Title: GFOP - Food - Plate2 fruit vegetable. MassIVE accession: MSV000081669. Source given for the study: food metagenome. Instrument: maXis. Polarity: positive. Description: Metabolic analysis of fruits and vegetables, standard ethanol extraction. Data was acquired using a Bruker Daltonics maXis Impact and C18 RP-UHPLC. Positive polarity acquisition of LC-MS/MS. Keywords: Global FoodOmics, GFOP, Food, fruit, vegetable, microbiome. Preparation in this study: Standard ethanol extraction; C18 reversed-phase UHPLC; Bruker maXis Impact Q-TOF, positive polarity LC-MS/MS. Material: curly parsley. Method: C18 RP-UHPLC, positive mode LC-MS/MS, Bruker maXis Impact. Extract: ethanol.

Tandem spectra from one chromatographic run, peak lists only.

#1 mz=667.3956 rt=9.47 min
• 147.117 — 63
• 148.996 — 283
• 387.152 — 75
• 467.255 — 79
• 519.400 — 128
• 541.387 — 999
• 542.389 — 267
• 543.392 — 67
• 559.400 — 76
• 667.396 — 882

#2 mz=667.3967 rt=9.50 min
• 148.997 — 281
• 387.155 — 153
• 467.250 — 56
• 519.405 — 149
• 541.386 — 999
• 542.389 — 337
• 543.392 — 69
• 559.397 — 155
• 597.412 — 91
• 667.396 — 959

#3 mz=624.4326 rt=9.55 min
• 497.421 — 146
• 498.424 — 40
• 540.006 — 103
• 622.029 — 999

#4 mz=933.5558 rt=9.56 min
• 309.242 — 15
• 313.273 — 28
• 335.256 — 17
• 351.252 — 11
• 497.424 — 29
• 589.482 — 19
• 653.316 — 13
• 655.326 — 19
• 681.342 — 17
• 933.555 — 999

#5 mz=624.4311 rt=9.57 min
• 497.420 — 121
• 540.006 — 96
• 622.029 — 999

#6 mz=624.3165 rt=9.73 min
• 561.286 — 235
• 562.289 — 101
• 621.308 — 999
• 622.029 — 135
• 622.311 — 503

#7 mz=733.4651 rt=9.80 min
• 137.060 — 280
• 231.175 — 122
• 249.185 — 205
• 277.180 — 979
• 278.183 — 177
• 313.274 — 116
• 351.215 — 82
• 589.447 — 999
• 590.449 — 350
• 607.456 — 79

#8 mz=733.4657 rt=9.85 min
• 137.060 — 246
• 231.174 — 100
• 249.186 — 200
• 277.180 — 999
• 278.184 — 180
• 313.274 — 117
• 351.218 — 91
• 545.456 — 103
• 589.446 — 992
• 590.451 — 394

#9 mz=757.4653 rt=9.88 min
• 137.060 — 310
• 184.073 — 999
• 249.149 — 876
• 267.160 — 404
• 575.504 — 164
• 585.415 — 923
• 586.420 — 409
• 629.439 — 196
• 631.457 — 321
• 755.448 — 220

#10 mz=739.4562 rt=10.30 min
• 137.059 — 369
• 231.175 — 128
• 249.185 — 224
• 277.180 — 999
• 278.183 — 160
• 337.273 — 97
• 597.489 — 294
• 598.493 — 103
• 613.447 — 871
• 614.450 — 399

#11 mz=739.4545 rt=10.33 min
• 137.059 — 362
• 231.174 — 126
• 249.186 — 223
• 277.180 — 985
• 278.183 — 183
• 597.488 — 302
• 598.491 — 94
• 613.447 — 999
• 614.450 — 420
• 615.455 — 102

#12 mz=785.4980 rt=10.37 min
• 137.060 — 215
• 184.074 — 267
• 249.185 — 176
• 277.180 — 975
• 278.183 — 162
• 597.488 — 285
• 598.492 — 134
• 613.446 — 999
• 614.449 — 441
• 659.488 — 240
